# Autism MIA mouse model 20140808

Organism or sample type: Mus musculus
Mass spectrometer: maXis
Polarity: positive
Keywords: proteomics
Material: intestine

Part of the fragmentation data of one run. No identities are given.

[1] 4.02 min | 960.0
139.9:5 186.0:5 288.3:6 477.2:5 507.3:5 544.8:6 623.3:8 730.3:5 824.3:6 907.1:5 924.1:5 958.0:6 959.9:10 960.0:100

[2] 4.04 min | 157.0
58.2:42 98.0:48 107.0:39 107.0:48 116.0:39 117.0:49 125.0:100 125.5:57 134.0:54 134.5:50 134.9:55 141.0:42 143.0:85 144.0:41

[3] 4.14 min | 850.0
198.6:43 229.9:43 259.9:37 291.1:100 340.0:37 368.0:37 440.9:38 477.8:37 683.9:41 774.7:49 808.0:76 817.9:38 850.0:55 850.1:88

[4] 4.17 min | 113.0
48.0:34 65.4:28 77.5:49 90.9:30 91.5:34 91.6:39 95.0:40 113.0:100 113.2:10

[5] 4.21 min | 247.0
55.9:35 88.3:33 113.0:100 119.0:37 123.0:37 155.0:33 167.0:30 182.0:37 193.0:34 210.9:46 222.0:44 231.0:32 232.1:33 247.0:79

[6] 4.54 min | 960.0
175.0:16 396.1:16 500.2:18 584.9:16 697.5:22 726.0:18 766.8:15 772.4:21 809.8:18 863.5:18 874.9:19 960.0:100 960.1:18 960.1:15

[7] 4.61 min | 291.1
107.8:38 141.5:36 159.0:52 168.0:38 172.0:37 176.0:35 192.0:35 216.9:38 216.9:51 234.9:54 247.0:37 256.1:34 261.0:35 291.1:100

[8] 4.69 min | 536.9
63.1:45 90.4:45 208.4:51 230.0:44 291.1:55 303.9:50 330.9:54 365.0:50 401.0:55 437.5:48 445.0:52 446.9:100 456.5:50 489.0:54

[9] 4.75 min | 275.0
118.6:35 165.6:40 191.0:36 193.0:34 196.0:100 215.1:33 216.9:33 220.0:36 223.0:40 224.1:33 229.0:33 235.0:39 237.0:49 242.0:34

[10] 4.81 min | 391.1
62.4:53 116.4:51 187.6:45 215.9:46 221.0:58 230.9:57 241.5:55 266.4:45 269.0:47 276.5:49 298.6:46 321.0:100 342.9:49 387.1:46

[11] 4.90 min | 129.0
53.7:18 83.7:25 91.2:32 97.5:35 103.5:31 110.0:27 111.0:100 112.5:32 114.9:23 117.0:31 118.9:22 119.0:30 119.1:33 129.0:58

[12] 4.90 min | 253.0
109.5:13 113.0:14 119.0:13 155.0:18 161.0:13 198.9:46 206.0:16 208.9:13 216.9:35 218.9:19 218.9:12 235.0:100 236.9:20 253.0:30

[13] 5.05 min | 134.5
87.0:46 88.9:50 93.5:51 98.0:45 102.4:49 107.0:59 108.5:38 111.0:38 116.0:49 119.0:47 125.0:84 125.5:100 131.0:42 134.5:67

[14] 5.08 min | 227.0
132.0:73 147.9:50 152.0:58 158.5:50 162.5:48 167.0:100 175.0:69 176.0:51 180.6:60 181.0:48 188.0:50 194.0:50 218.9:57 219.0:54

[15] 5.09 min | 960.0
643.3:13 686.9:11 725.8:11 733.5:13 767.4:12 775.6:9 780.9:9 826.0:9 826.3:9 857.3:9 860.9:11 943.5:11 960.0:100 960.1:10

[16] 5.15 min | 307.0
159.0:41 193.0:45 200.0:42 235.0:100 242.0:46 242.9:51 251.9:43 257.9:40 258.5:41 268.9:38 271.9:39 282.2:40 288.9:42 307.0:72

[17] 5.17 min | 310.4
99.9:46 148.0:43 160.8:42 198.0:43 240.9:44 258.9:47 272.9:46 276.9:100 288.9:52 293.9:46 294.9:52 295.9:81 300.4:47 306.9:44

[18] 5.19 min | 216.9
126.0:46 127.1:41 127.5:46 129.0:61 130.0:49 135.0:42 142.9:42 154.0:44 160.9:45 175.0:100 193.0:42 193.0:73 194.0:43 195.0:46

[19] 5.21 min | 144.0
98.0:20 102.0:16 107.0:23 111.0:23 112.1:17 113.0:17 116.0:44 125.0:100 131.0:16 132.0:16 134.0:49 134.5:18 136.5:18 144.0:19

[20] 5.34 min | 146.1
107.0:60 107.5:31 116.0:79 116.0:27 117.0:28 118.0:26 118.3:31 123.5:31 125.0:100 134.0:56 134.5:78 135.0:27 138.1:29 143.0:67

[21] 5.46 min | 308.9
56.6:46 111.0:47 178.1:56 207.9:54 216.9:64 225.9:48 234.9:100 239.9:50 266.9:46 270.0:50 275.0:48 289.0:72 298.9:50 299.9:48

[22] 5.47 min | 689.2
243.0:20 268.7:32 390.5:23 467.5:17 479.0:18 496.9:15 514.4:18 553.9:17 581.8:18 589.3:17 625.9:21 629.3:19 686.7:19 689.2:100

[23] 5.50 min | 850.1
124.7:38 353.1:32 640.9:22 668.9:38 676.0:17 678.9:25 681.8:31 723.8:36 742.2:29 751.1:26 808.0:100 808.2:32 809.0:32 850.0:29

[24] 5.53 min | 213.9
107.0:27 116.0:27 116.0:28 125.5:48 134.0:100 136.0:27 137.5:33 143.0:54 144.0:27 146.0:31 159.0:28 162.0:28 173.0:42 174.0:27

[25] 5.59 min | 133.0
101.0:10 102.0:10 102.5:5 103.5:9 107.0:14 111.0:16 115.0:15 119.0:8 119.2:16 128.0:14 133.0:13 133.0:100

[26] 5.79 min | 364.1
68.1:62 137.1:47 140.1:53 152.1:100 152.1:51 153.0:46 217.4:48 254.5:54 258.4:49 266.0:48 292.9:52 315.0:56 315.5:57 332.0:48

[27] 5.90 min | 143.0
98.0:29 99.0:24 100.2:27 101.0:23 103.0:22 110.7:21 116.0:32 116.9:22 120.0:38 125.0:100 134.0:99 134.5:32 134.9:34 143.0:61

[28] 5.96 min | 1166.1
112.1:21 134.9:14 205.1:18 245.1:100 246.1:16 247.0:13 247.1:16 656.4:18 816.5:14 855.9:13 944.0:58 944.1:13 945.6:18 1075.9:13

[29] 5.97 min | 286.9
138.5:46 189.0:46 198.9:64 199.0:47 203.0:100 207.0:52 227.9:59 228.0:47 235.0:57 245.0:48 248.5:52 262.4:53 262.9:54 270.0:51

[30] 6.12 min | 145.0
77.2:28 100.0:20 101.5:11 104.0:28 107.0:100 111.5:30 116.0:25 122.5:19 125.0:57 125.5:26 130.0:24 130.0:21 134.0:55 143.0:57

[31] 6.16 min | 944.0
137.0:39 313.0:31 330.0:52 425.0:42 456.2:33 546.3:35 584.4:42 634.9:30 638.8:33 651.0:35 757.6:41 771.5:50 830.8:32 944.0:100

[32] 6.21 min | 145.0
91.0:28 107.0:23 111.0:25 119.5:30 126.0:65 127.1:28 134.0:100 135.0:31 135.5:25 136.0:23 137.0:63 137.1:23 143.5:25 145.1:27

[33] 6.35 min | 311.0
117.1:45 137.0:60 160.5:47 175.0:69 221.0:60 234.5:45 239.0:46 252.9:50 264.9:45 270.0:53 276.9:100 278.0:47 294.9:55 295.9:56

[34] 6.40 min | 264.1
111.1:49 137.0:72 187.0:62 198.9:50 203.5:50 215.9:56 221.0:64 227.0:50 228.1:64 231.5:50 239.0:52 244.9:100 246.1:73 252.9:72

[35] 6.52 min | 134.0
86.4:31 98.0:54 107.0:49 110.0:38 116.0:54 116.9:69 117.0:29 117.6:32 119.0:62 123.0:58 125.0:100 126.0:33 132.1:30 134.0:90

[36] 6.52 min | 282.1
126.1:43 150.1:42 152.1:42 180.5:45 190.1:46 220.5:42 237.9:45 245.5:46 246.1:100 246.1:42 264.1:98 264.1:57 278.9:43 282.1:60

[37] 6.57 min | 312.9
159.1:30 216.9:34 230.0:33 232.0:34 258.9:38 272.9:34 276.9:82 277.9:31 282.9:33 291.4:32 294.1:55 294.9:100 298.9:33 312.9:49

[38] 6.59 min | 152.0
88.0:28 103.2:22 108.0:32 108.5:22 109.0:33 110.0:22 111.4:25 116.0:27 118.9:22 127.0:34 134.9:100 136.0:27 139.5:24 140.0:25

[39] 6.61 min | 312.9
150.1:26 202.5:25 214.1:30 228.9:29 257.9:26 259.9:30 276.9:77 277.9:31 286.9:46 291.4:27 294.9:100 296.9:36 297.9:26 312.9:32

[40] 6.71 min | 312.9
205.0:32 214.0:31 234.0:36 234.9:28 239.9:29 246.1:29 258.9:34 276.9:53 287.9:28 292.9:29 294.9:100 307.4:29 312.9:96 313.2:28

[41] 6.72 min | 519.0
207.9:43 220.0:43 326.0:40 361.8:40 396.9:40 404.8:40 408.9:41 456.4:44 461.9:44 465.2:55 498.5:78 502.9:40 503.8:42 507.5:100

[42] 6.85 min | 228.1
107.1:68 130.0:94 132.5:71 141.5:87 150.5:86 159.5:76 175.0:100 180.5:69 185.0:85 201.5:70 203.9:68 208.0:99 209.0:74 214.9:71

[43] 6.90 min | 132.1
94.4:33 95.0:34 107.0:36 116.0:59 116.9:100 118.9:28 119.0:30 120.9:34 123.1:43 125.0:77 130.0:35 130.1:38 132.1:33 132.1:33

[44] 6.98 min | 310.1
172.0:45 214.4:45 223.4:42 234.9:41 239.4:47 254.5:45 258.9:77 260.9:46 261.0:50 262.4:48 272.9:100 276.9:63 294.9:49 295.9:47

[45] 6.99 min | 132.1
51.9:27 60.3:24 83.0:25 86.1:38 99.0:38 107.0:84 113.0:36 116.0:27 116.0:75 119.0:34 120.9:38 125.0:100 125.5:27 132.1:35

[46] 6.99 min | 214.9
134.5:45 134.9:46 136.0:42 153.0:45 154.9:50 172.0:46 175.0:100 176.0:42 178.5:47 186.5:50 186.5:50 186.9:42 194.9:44 200.9:44

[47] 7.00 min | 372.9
111.0:32 206.9:33 245.4:31 263.9:35 268.9:31 299.9:33 315.4:34 318.9:56 326.5:35 330.4:43 336.9:95 342.4:35 346.9:31 354.9:100

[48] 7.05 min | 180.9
69.2:36 89.0:36 96.0:38 98.0:53 134.9:36 136.0:42 136.1:34 137.1:35 142.0:100 157.0:39 160.0:40 165.0:36 179.0:40 181.0:34

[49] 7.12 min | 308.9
213.1:54 258.5:58 259.0:75 260.9:54 269.9:51 286.1:54 286.6:53 292.0:61 294.9:53 299.1:50 299.6:62 299.9:100 303.4:54 308.9:96

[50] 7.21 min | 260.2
88.9:14 102.1:14 109.0:14 130.0:26 147.1:100 155.0:13 157.0:16 173.0:14 193.0:14 217.0:15 234.9:20 237.1:14 243.1:15 260.2:39

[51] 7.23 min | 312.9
147.7:38 174.9:32 198.0:35 216.1:34 232.4:36 249.9:34 258.9:37 263.9:32 265.0:34 272.0:34 276.9:87 286.9:32 294.9:100 312.9:87

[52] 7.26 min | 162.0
88.7:49 93.0:51 98.0:45 114.0:36 117.8:36 119.0:40 125.0:37 125.0:47 134.0:52 134.9:100 135.0:41 138.9:40 143.0:43 146.0:40

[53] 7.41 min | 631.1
175.0:88 197.0:72 327.1:100 329.1:37 343.1:35 345.2:30 358.0:36 402.4:29 439.0:38 497.8:32 514.9:32 523.5:35 547.8:34 591.9:42

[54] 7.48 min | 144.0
72.8:50 85.5:48 96.0:53 98.0:100 105.0:46 107.0:46 107.0:48 114.0:90 116.0:58 123.0:94 125.5:70 132.0:77 134.0:94 135.0:53

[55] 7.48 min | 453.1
153.0:43 209.0:36 267.0:37 279.9:49 288.9:39 300.0:39 316.4:47 332.0:42 373.6:43 391.0:38 392.9:40 408.9:40 414.8:100 417.0:36

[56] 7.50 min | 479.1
153.0:100 168.9:34 301.9:33 310.9:34 313.4:32 326.0:43 329.0:32 362.8:32 363.9:33 399.0:32 409.5:38 422.9:42 432.4:38 470.4:38

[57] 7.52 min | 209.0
106.0:48 114.5:52 122.0:42 125.0:48 134.0:100 135.0:41 143.0:48 151.0:44 153.0:50 160.0:44 164.0:56 165.0:44 173.0:46 197.0:44

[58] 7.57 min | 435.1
121.8:29 149.1:34 153.0:100 227.9:29 238.9:28 257.0:31 272.9:29 330.5:31 343.5:34 354.0:31 355.5:30 356.1:30 380.0:33 383.0:31

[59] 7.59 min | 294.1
95.1:16 128.0:16 153.0:100 172.0:20 181.0:18 209.0:28 236.0:18 243.0:16 245.0:25 257.0:19 257.0:18 260.5:21 269.0:26 294.1:16

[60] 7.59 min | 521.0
227.0:53 291.0:48 294.6:93 351.0:53 369.0:76 369.0:46 378.8:49 391.5:46 400.0:50 418.5:48 425.0:66 425.0:100 435.1:59 498.5:59

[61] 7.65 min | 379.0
132.1:42 153.0:100 157.0:40 304.0:50 308.8:41 318.9:40 322.0:41 324.4:37 334.9:38 338.0:49 353.1:42 359.0:41 363.0:38 364.9:38

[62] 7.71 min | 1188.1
91.4:11 182.1:12 235.5:11 266.8:12 267.1:100 267.1:12 268.1:34 269.1:14 788.4:14 844.3:11 860.9:11 944.0:75 945.0:30 945.1:11

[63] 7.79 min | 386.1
187.0:50 203.5:58 263.6:55 264.0:100 264.6:51 309.9:56 310.0:51 334.4:50 345.0:59 349.9:63 351.0:83 362.9:55 364.9:53 365.9:57

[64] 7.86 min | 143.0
85.0:50 86.2:31 88.9:34 92.5:40 98.0:31 107.0:46 116.0:46 125.0:45 127.2:35 127.5:40 130.0:28 134.0:48 134.5:51 143.0:100

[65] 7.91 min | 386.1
113.0:33 133.0:43 223.0:52 234.5:31 253.0:35 264.0:100 264.1:33 264.2:37 264.6:31 273.1:37 273.6:38 310.4:35 330.9:31 364.9:43

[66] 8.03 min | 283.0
113.0:55 113.0:56 124.0:51 133.0:100 154.1:59 170.0:89 187.0:61 205.0:66 216.0:52 235.0:57 237.0:58 246.0:62 264.1:75 283.0:58

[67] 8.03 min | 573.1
99.4:37 113.6:40 154.1:35 169.0:46 182.1:34 220.5:36 263.0:38 267.1:36 347.0:55 405.1:59 476.5:47 476.6:49 527.1:45 545.1:100

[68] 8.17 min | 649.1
97.0:42 115.0:40 245.1:43 301.0:41 339.0:43 359.0:44 386.1:40 393.5:42 397.6:71 405.1:100 407.6:41 414.1:42 430.9:46 589.1:40

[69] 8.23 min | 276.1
117.0:47 162.9:50 192.9:47 199.0:51 201.9:50 216.9:100 225.0:50 234.9:89 236.0:47 237.9:66 246.0:55 247.0:47 254.0:56 266.9:59

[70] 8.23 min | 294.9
126.0:66 132.1:50 184.3:53 207.5:47 210.0:48 218.0:51 218.9:46 235.0:69 235.0:44 255.4:45 258.1:45 259.0:60 262.1:46 276.1:100

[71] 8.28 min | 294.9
59.7:27 83.9:26 113.0:27 115.0:27 120.1:27 133.0:30 204.0:29 212.5:25 231.0:38 231.1:30 246.4:29 260.9:35 276.1:100 292.6:28

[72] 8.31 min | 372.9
99.0:43 132.1:49 197.0:45 243.9:41 264.1:47 309.5:46 318.9:56 326.5:51 326.9:42 329.0:53 334.9:46 337.1:44 347.0:53 354.9:100

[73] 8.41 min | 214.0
107.0:31 116.5:48 116.9:32 120.1:32 125.0:75 126.0:42 127.0:39 132.0:35 134.0:100 134.5:36 143.0:76 163.0:35 164.0:35 173.0:49

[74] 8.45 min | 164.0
66.6:24 89.0:36 98.0:32 115.9:18 116.0:32 122.5:15 125.0:33 126.0:17 134.0:100 134.5:17 143.0:18 143.0:18 143.5:17 146.0:17

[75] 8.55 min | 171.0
64.5:38 96.1:29 98.0:36 108.4:32 111.0:62 116.9:70 125.0:32 126.0:38 134.0:32 134.9:73 143.0:35 146.0:35 151.0:34 153.0:100

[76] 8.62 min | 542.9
370.9:38 376.9:34 410.8:39 412.8:42 433.9:40 446.2:36 464.9:63 483.0:38 486.3:43 498.5:100 499.0:50 505.8:34 507.5:38 526.8:45

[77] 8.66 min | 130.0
84.9:98 106.5:52 109.5:28 110.1:90 116.9:100 117.1:53 119.0:47 130.2:52

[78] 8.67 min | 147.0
89.0:25 107.0:24 107.5:25 108.0:22 112.0:24 116.0:46 125.0:72 126.5:22 134.0:100 134.9:41 139.4:27 143.0:74 145.5:29 147.1:22

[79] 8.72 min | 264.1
166.0:38 186.5:38 198.9:56 200.1:83 202.0:53 218.1:74 222.9:39 226.9:62 228.1:73 230.9:39 231.9:38 241.0:38 244.9:54 246.1:100

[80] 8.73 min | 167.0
86.8:48 89.0:42 116.0:100 125.0:43 126.0:40 126.0:44 127.4:46 129.0:40 134.0:41 134.5:38 134.9:40 145.0:40 149.0:39 156.0:50

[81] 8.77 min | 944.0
159.0:11 597.8:8 737.8:8 760.1:11 778.7:11 786.7:9 797.1:9 807.2:8 810.7:10 842.8:8 885.3:8 944.0:100 944.1:8 944.2:10

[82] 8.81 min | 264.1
45.9:15 129.1:15 155.0:15 194.0:16 205.0:15 216.9:24 218.1:39 228.1:22 235.0:31 238.9:14 244.9:20 246.1:100 249.9:14 264.1:26

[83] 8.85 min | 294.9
160.0:32 170.1:38 221.9:33 230.1:38 239.9:37 251.9:39 257.9:41 258.1:53 261.9:37 270.9:30 271.9:38 276.1:100 277.1:35 285.1:31

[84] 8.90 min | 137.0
88.5:38 89.0:42 89.5:42 92.8:40 107.0:49 107.5:57 116.0:50 116.9:81 117.0:58 125.0:41 127.0:42 132.6:42 134.0:100 134.9:37

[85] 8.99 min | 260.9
143.0:56 152.9:32 165.0:31 173.0:72 200.1:71 221.4:33 227.1:33 234.9:33 236.9:51 244.9:100 246.1:49 258.9:31 261.1:32 261.1:71

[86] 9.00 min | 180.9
107.1:44 109.1:42 114.0:44 114.1:42 131.0:53 134.9:47 136.1:55 142.0:100 147.0:65 158.5:46 160.0:57 160.0:49 162.9:81 170.0:46

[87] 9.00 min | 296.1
102.1:19 123.1:23 144.1:21 160.1:19 175.0:23 212.1:19 215.9:25 230.1:19 234.0:20 258.1:19 276.1:100 277.9:41 288.9:20 291.4:19

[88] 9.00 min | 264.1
62.2:33 98.1:33 130.1:35 147.4:38 182.1:33 198.9:52 200.1:89 218.1:45 233.0:33 235.0:79 239.9:42 244.9:72 246.1:100 264.1:64

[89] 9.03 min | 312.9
185.1:30 259.9:50 269.9:35 271.9:30 274.4:31 276.9:100 276.9:31 291.4:33 293.1:45 294.9:87 295.9:39 299.9:42 300.9:31 312.9:37

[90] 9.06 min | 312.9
165.3:20 182.1:19 258.9:18 260.9:24 267.0:17 269.9:20 276.9:48 277.9:27 289.4:19 290.4:18 294.9:100 295.9:27 299.9:17 312.9:41

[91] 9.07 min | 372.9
282.8:30 284.5:30 311.9:29 325.4:30 326.9:33 330.4:31 333.9:29 335.9:36 336.9:40 337.9:31 338.9:32 350.6:32 354.9:100 372.9:49
